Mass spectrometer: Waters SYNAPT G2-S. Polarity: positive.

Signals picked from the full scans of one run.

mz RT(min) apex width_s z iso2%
281.099 5.28 2.2e2 7 - -
174.144 5.28 2.0e2 7 - -
138.961 5.28 1.3e2 7 - -
391.265 5.28 6.7e1 7 - -
134.936 5.29 2.1e2 11 - -
98.963 5.29 1.8e2 6 - -
138.983 5.29 1.6e2 7 - -
118.079 5.30 1.5e2 6 - -
127.950 5.30 1.1e2 5 - -
192.935 5.31 1.5e2 5 - -
122.053 5.31 1.0e2 8 - -
301.075 5.32 4.0e2 9 1 -
209.977 5.32 1.7e2 9 - -
154.976 5.32 1.3e2 11 - -
156.036 5.32 4.2e2 7 - -
284.237 5.32 2.5e2 5 - -
130.059 5.32 1.8e2 7 - -
140.962 5.33 2.5e2 4 - -
186.147 5.33 1.9e2 4 - -
220.053 5.33 1.4e2 9 - -
429.246 5.33 1.2e2 4 - -
161.090 5.34 2.6e2 6 - -
144.095 5.34 1.5e2 2 - -
138.966 5.34 1.4e2 13 - -
384.270 5.34 1.2e2 3 - -
413.273 5.35 2.9e2 18 - -
136.915 5.35 2.9e2 3 - -
177.944 5.35 2.0e2 9 - -
281.100 5.36 2.9e2 6 - -
199.090 5.36 1.7e2 11 - -
170.974 5.36 1.7e2 4 - -
182.130 5.36 1.5e2 6 - -
144.977 5.36 1.2e2 16 - -
189.015 5.36 1.1e2 5 - -
138.956 5.36 8.3e1 9 - -
186.141 5.37 1.9e2 5 - -
158.080 5.37 1.4e2 7 - -
114.956 5.37 1.1e2 11 - -
187.089 5.39 3.5e2 3 - -
312.331 5.39 3.0e2 3 - -
105.027 5.39 2.2e2 4 - -
130.002 5.39 2.2e2 2 - -
172.971 5.39 2.0e2 6 - -
184.989 5.39 1.9e2 12 - -
293.110 5.39 1.5e2 7 - -
215.139 5.39 1.0e2 5 - -
181.102 5.40 2.0e2 9 - -
126.981 5.40 1.8e2 5 - -
140.959 5.40 1.6e2 4 - -
115.973 5.40 1.0e2 7 - -
82.006 5.40 9.8e1 4 - -
239.145 5.41 4.5e2 9 - -
184.880 5.41 2.4e2 19 - -
145.028 5.41 2.2e2 8 - -
192.143 5.41 2.0e2 4 - -
133.079 5.41 1.6e2 12 - -
183.107 5.41 3.3e2 7 - -
277.104 5.41 2.6e2 12 - -
307.859 5.41 2.3e2 5 - -
151.915 5.41 2.0e2 6 - -
140.997 5.42 2.1e2 6 - -
204.115 5.42 1.6e2 2 - -
222.956 5.42 1.2e2 6 - -
485.369 5.43 2.0e2 4 - -
95.966 5.43 1.8e2 5 - -
109.962 5.43 1.6e2 4 - -
99.962 5.43 1.5e2 13 - -
284.206 5.43 1.5e2 14 - -
89.053 5.43 1.4e2 8 - -
218.105 5.44 2.1e2 7 - -
183.094 5.44 1.4e2 11 - -
138.960 5.44 8.8e1 6 - -
126.965 5.47 3.6e2 7 - -
209.924 5.47 3.3e2 18 - -
192.945 5.47 3.2e2 6 - -
284.237 5.47 2.3e2 11 - -
262.132 5.47 2.2e2 7 - -
100.925 5.47 1.0e2 6 - -
301.075 5.48 3.9e2 8 - -
100.952 5.48 2.1e2 6 - -
185.006 5.48 9.6e1 5 - -
138.981 5.49 2.2e2 10 - -
284.295 5.49 2.2e2 8 - -
179.061 5.49 1.9e2 5 - -
233.073 5.49 1.9e2 9 - -
208.941 5.49 1.4e2 8 - -
174.122 5.50 1.2e2 12 - -
90.970 5.50 9.1e1 6 - -
152.973 5.51 1.3e2 5 - -
122.053 5.52 1.5e2 9 - -
293.108 5.52 1.2e2 6 - -
111.084 5.52 1.1e2 8 - -
219.896 5.52 1.0e2 5 - -
156.954 5.52 8.4e1 6 - -
199.176 5.53 3.0e2 7 - -
229.136 5.53 1.9e2 7 - -
124.949 5.53 1.6e2 15 - -
203.089 5.53 1.0e2 5 - -
181.108 5.53 9.7e1 3 - -
190.929 5.54 3.6e2 3 - -
268.907 5.54 2.9e2 6 - -
98.964 5.54 1.6e2 3 - -
187.122 5.54 1.0e2 6 - -
101.943 5.54 8.3e1 5 - -
141.927 5.54 7.3e1 5 - -
279.865 5.54 1.8e2 7 - -
209.977 5.54 1.4e2 6 - -
117.928 5.54 8.2e1 4 - -
151.916 5.55 2.5e2 3 - -
142.956 5.55 2.0e2 12 - -
281.099 5.55 1.1e2 4 - -
161.090 5.56 2.6e2 3 - -
114.961 5.56 2.4e2 7 - -
91.046 5.56 1.0e2 5 - -
137.957 5.57 3.6e2 5 - -
172.972 5.57 1.4e2 12 - -
131.923 5.57 1.4e2 6 - -
179.058 5.57 1.4e2 16 - -
258.883 5.57 1.3e2 5 - -
97.985 5.57 1.2e2 3 - -
268.910 5.58 3.3e2 14 - -
89.933 5.58 1.8e2 7 - -
157.997 5.58 1.8e2 9 - -
166.953 5.58 1.5e2 10 - -
114.965 5.59 2.1e2 3 - -
136.070 5.59 1.6e2 11 - -
136.106 5.59 1.3e2 9 - -
429.249 5.60 2.6e2 4 - -
109.962 5.60 1.6e2 13 - -
284.234 5.60 1.5e2 8 - -
347.820 5.60 1.0e2 9 - -
183.109 5.61 4.3e2 9 - -
231.116 5.61 3.3e2 4 - -
177.122 5.61 2.0e2 27 - -
218.926 5.61 1.5e2 13 - -
195.997 5.61 1.2e2 20 - -
216.097 5.61 7.9e1 6 - -
135.986 5.62 1.8e2 7 - -
140.996 5.62 1.7e2 4 - -
222.123 5.62 7.8e1 5 - -
172.128 5.62 2.4e2 9 - -
204.112 5.62 2.4e2 13 - -
192.936 5.62 2.1e2 9 - -
111.962 5.62 2.0e2 5 - -
115.959 5.63 7.7e1 5 - -
312.327 5.64 2.3e2 4 - -
86.948 5.64 1.2e2 8 - -
170.924 5.64 1.2e2 8 - -
164.121 5.64 7.3e1 7 - -
125.979 5.68 2.9e2 11 - -
149.018 5.68 2.8e2 8 - -
163.034 5.68 2.5e2 21 - -
199.145 5.68 1.8e2 9 - -
222.955 5.68 1.1e2 7 - -
195.908 5.70 3.8e2 9 - -
413.275 5.70 2.5e2 8 - -
139.957 5.70 1.3e2 7 - -
247.890 5.70 1.2e2 7 - -
110.002 5.70 9.3e1 5 - -
144.986 5.70 9.1e1 7 - -
215.120 5.70 8.3e1 9 - -
414.280 5.71 2.6e2 4 - -
184.987 5.71 1.9e2 12 - -
236.935 5.71 1.6e2 9 - -
309.188 5.71 1.3e2 6 - -
112.949 5.73 3.2e2 4 - -
214.137 5.73 2.7e2 8 - -
136.925 5.73 2.6e2 17 - -
97.984 5.73 2.2e2 4 - -
181.104 5.73 1.9e2 12 - -
103.949 5.73 1.5e2 20 - -
140.962 5.73 1.2e2 5 - -
215.086 5.73 2.8e2 14 - -
89.933 5.73 2.8e2 7 - -
114.084 5.73 2.7e2 8 - -
140.061 5.73 2.6e2 10 - -
170.091 5.73 2.3e2 9 - -
275.047 5.73 2.2e2 11 - -
191.912 5.73 1.7e2 13 - -
135.076 5.74 3.7e2 4 - -
182.186 5.74 9.4e1 3 - -
131.924 5.75 2.0e2 5 - -
312.325 5.75 2.0e2 5 - -
140.991 5.75 1.7e2 4 - -
184.879 5.75 1.6e2 4 - -
391.263 5.75 8.9e1 4 - -
208.940 5.76 1.9e2 5 - -
174.143 5.76 1.3e2 9 - -
302.077 5.76 1.2e2 9 - -
194.003 5.76 8.4e1 4 - -
230.887 5.77 3.2e2 14 - -
166.953 5.77 2.0e2 4 - -
180.968 5.77 1.1e2 5 - -
118.079 5.78 1.9e2 4 - -
98.978 5.78 1.3e2 4 - -
135.981 5.78 7.9e1 6 - -
225.107 5.79 3.2e2 10 - -
218.924 5.79 1.4e2 4 - -
159.111 5.79 1.2e2 4 - -
293.106 5.79 9.6e1 5 - -
182.958 5.80 3.4e2 8 - -
187.121 5.80 1.8e2 3 - -
177.947 5.80 1.8e2 4 - -
199.175 5.81 1.8e2 19 - -
279.864 5.81 1.7e2 3 - -
109.963 5.81 1.3e2 5 - -
140.996 5.81 1.3e2 5 - -
115.957 5.81 1.1e2 4 - -
429.249 5.81 1.5e2 10 - -
195.118 5.81 1.3e2 10 - -
158.091 5.82 4.3e2 7 - -
114.958 5.82 2.6e2 6 - -
100.925 5.82 1.6e2 12 - -
172.969 5.82 1.5e2 4 - -
117.928 5.83 1.4e2 12 - -
309.938 5.83 9.4e1 4 - -
94.958 5.84 3.5e2 10 - -
89.053 5.84 2.4e2 5 - -
95.966 5.84 2.3e2 7 - -
225.104 5.84 1.9e2 7 - -
145.029 5.84 1.9e2 4 - -
150.910 5.84 9.5e1 3 - -
321.132 5.85 2.9e2 5 - -
174.143 5.85 1.5e2 14 - -
172.972 5.85 1.0e2 7 - -
112.961 5.86 2.0e2 7 - -
177.110 5.86 1.1e2 6 - -
144.986 5.86 1.0e2 10 - -
122.053 5.89 3.2e2 5 - -
192.936 5.89 1.9e2 6 - -
124.950 5.89 1.7e2 9 - -
118.058 5.89 1.2e2 6 - -
161.091 5.91 1.7e2 9 - -
383.261 5.91 1.6e2 7 - -
195.998 5.91 1.6e2 9 - -
245.096 5.91 1.5e2 12 - -
127.972 5.92 2.3e2 7 - -
167.911 5.92 1.4e2 6 - -
368.269 5.92 1.3e2 8 - -
136.916 5.94 1.3e2 8 - -
140.961 5.97 2.9e2 6 - -
91.047 5.97 1.8e2 7 - -
137.960 5.97 1.7e2 4 - -
179.987 5.97 1.6e2 7 - -
136.106 5.97 1.1e2 8 - -
181.928 5.97 3.2e2 14 - -
116.022 5.97 1.7e2 7 - -
197.127 5.97 9.5e1 7 - -
130.960 5.98 3.9e2 8 - -
192.141 5.98 2.5e2 11 - -
179.060 5.99 1.5e2 5 - -
204.111 5.99 1.5e2 5 - -
131.945 6.00 2.6e2 4 - -
103.949 6.00 2.0e2 10 - -
109.962 6.00 1.7e2 7 - -
97.984 6.00 1.6e2 14 - -
133.058 6.00 1.5e2 4 - -
144.976 6.00 1.3e2 11 - -
114.084 6.02 3.2e2 8 - -
201.883 6.02 2.5e2 13 - -
156.957 6.02 1.5e2 4 - -
177.943 6.02 1.2e2 5 - -
173.075 6.02 2.8e2 7 - -
112.961 6.02 2.2e2 6 - -
111.961 6.02 2.2e2 8 - -
138.961 6.02 1.3e2 9 - -
305.157 6.02 1.3e2 10 - -
168.949 6.02 1.0e2 5 - -
92.958 6.03 2.3e2 11 - -
184.880 6.03 1.8e2 15 - -
79.047 6.03 1.7e2 6 - -
152.973 6.03 9.1e1 10 - -
145.029 6.05 2.0e2 8 - -
229.141 6.05 1.6e2 7 - -
171.093 6.05 8.2e1 4 - -
214.914 6.06 3.7e2 14 - -
114.964 6.06 3.0e2 24 - -
195.117 6.06 2.3e2 6 - -
142.956 6.06 1.9e2 5 - -
97.954 6.07 2.5e2 4 - -
170.972 6.07 2.4e2 14 - -
172.973 6.07 2.3e2 4 - -
140.061 6.07 2.1e2 8 - -
229.104 6.07 1.7e2 8 - -
383.265 6.07 1.3e2 6 - -
117.928 6.07 1.2e2 7 - -
137.958 6.11 4.3e2 19 - -
236.935 6.11 2.7e2 20 - -
208.940 6.11 1.9e2 13 - -
138.965 6.11 1.6e2 8 - -
161.007 6.12 3.4e2 12 - -
190.931 6.12 3.4e2 4 - -
215.086 6.12 1.9e2 10 - -
268.909 6.13 3.5e2 10 - -
284.293 6.13 2.6e2 3 - -
429.244 6.13 2.2e2 5 - -
284.237 6.13 2.1e2 11 - -
140.989 6.13 1.9e2 9 - -
229.137 6.13 1.8e2 9 - -
118.080 6.13 1.4e2 12 - -
293.108 6.13 2.2e2 7 - -
138.983 6.13 1.9e2 19 - -
122.054 6.13 1.9e2 6 - -
98.979 6.14 9.0e1 4 - -
181.926 6.15 2.5e2 10 - -
89.932 6.16 2.2e2 6 - -
157.997 6.16 1.8e2 10 - -
225.108 6.16 1.7e2 2 - -
201.880 6.16 1.5e2 4 - -
109.057 6.16 8.8e1 5 - -
200.140 6.17 4.3e2 3 - -
246.859 6.17 1.8e2 6 - -
167.912 6.17 1.5e2 11 - -
192.937 6.17 1.5e2 21 - -
365.161 6.18 4.5e2 4 - -
372.265 6.18 2.1e2 4 - -
284.297 6.18 1.8e2 8 - -
97.984 6.18 1.5e2 14 - -
133.078 6.18 1.3e2 6 - -
138.959 6.18 1.2e2 5 - -
126.965 6.19 4.4e2 4 - -
125.980 6.19 3.3e2 7 - -
172.970 6.19 2.0e2 6 - -
126.981 6.19 1.9e2 4 - -
201.108 6.19 1.8e2 6 - -
423.229 6.19 1.7e2 12 - -
187.121 6.19 1.6e2 5 - -
414.275 6.19 1.1e2 5 - -
166.953 6.20 1.7e2 5 - -
261.126 6.20 1.5e2 4 - -
99.961 6.22 2.3e2 4 - -
138.967 6.22 1.4e2 5 - -
307.862 6.22 1.1e2 9 - -
305.154 6.22 1.0e2 6 - -
199.176 6.23 2.5e2 6 - -
114.959 6.23 2.4e2 11 - -
181.103 6.23 2.2e2 25 - -
201.105 6.23 2.2e2 12 - -
174.143 6.23 2.2e2 7 - -
162.931 6.23 8.3e1 5 - -
197.125 6.24 3.5e2 4 - -
190.927 6.24 3.3e2 8 - -
230.887 6.24 2.4e2 6 - -
98.966 6.24 1.2e2 14 - -
144.986 6.24 1.1e2 12 - -
222.957 6.25 2.1e2 2 - -
222.125 6.25 2.0e2 8 - -
214.140 6.25 1.9e2 13 - -
201.885 6.25 1.7e2 8 - -
95.965 6.25 1.6e2 20 - -
109.962 6.25 1.4e2 14 - -
225.105 6.26 1.2e2 6 - -
429.246 6.26 1.1e2 3 - -
130.058 6.27 2.3e2 6 - -
136.916 6.27 2.3e2 6 - -
179.059 6.27 1.7e2 30 - -
245.892 6.27 1.4e2 5 - -
191.936 6.28 3.1e2 8 - -
118.080 6.28 2.4e2 5 - -
158.955 6.28 1.9e2 14 - -
172.972 6.28 1.5e2 10 - -
317.050 6.28 1.5e2 32 - -
118.058 6.28 1.0e2 9 - -
208.938 6.29 1.6e2 15 - -
93.967 6.29 1.4e2 7 - -
301.075 6.32 4.4e2 13 - -
214.137 6.32 2.0e2 12 - -
140.062 6.32 1.7e2 11 - -
112.045 6.32 1.6e2 9 - -
139.957 6.32 1.6e2 18 - -
111.085 6.32 1.6e2 13 - -
131.944 6.33 2.0e2 6 - -
140.989 6.33 1.7e2 6 - -
140.954 6.33 1.3e2 5 - -
192.944 6.34 3.8e2 17 - -
245.133 6.34 2.7e2 9 - -
113.933 6.34 7.1e1 6 - -
413.274 6.35 3.4e2 2 - -
99.962 6.35 1.4e2 18 - -
275.144 6.35 1.2e2 6 - -
181.926 6.36 2.8e2 9 - -
135.074 6.36 1.8e2 15 - -
137.036 6.36 1.8e2 18 - -
197.127 6.37 2.2e2 8 - -
236.937 6.37 2.2e2 5 - -
257.098 6.37 1.9e2 8 - -
171.145 6.38 3.1e2 11 - -
599.406 6.38 2.4e2 4 - -
192.936 6.38 1.6e2 5 - -
144.988 6.38 1.2e2 7 - -
192.140 6.38 1.2e2 12 - -
95.967 6.38 1.0e2 4 - -
214.914 6.39 4.1e2 18 - -
94.958 6.39 2.2e2 12 - -
138.982 6.39 1.7e2 5 - -
134.936 6.39 1.0e2 9 - -
183.107 6.41 3.5e2 8 - -
124.949 6.41 2.1e2 5 - -
135.985 6.41 1.8e2 19 - -
245.137 6.41 1.7e2 4 - -
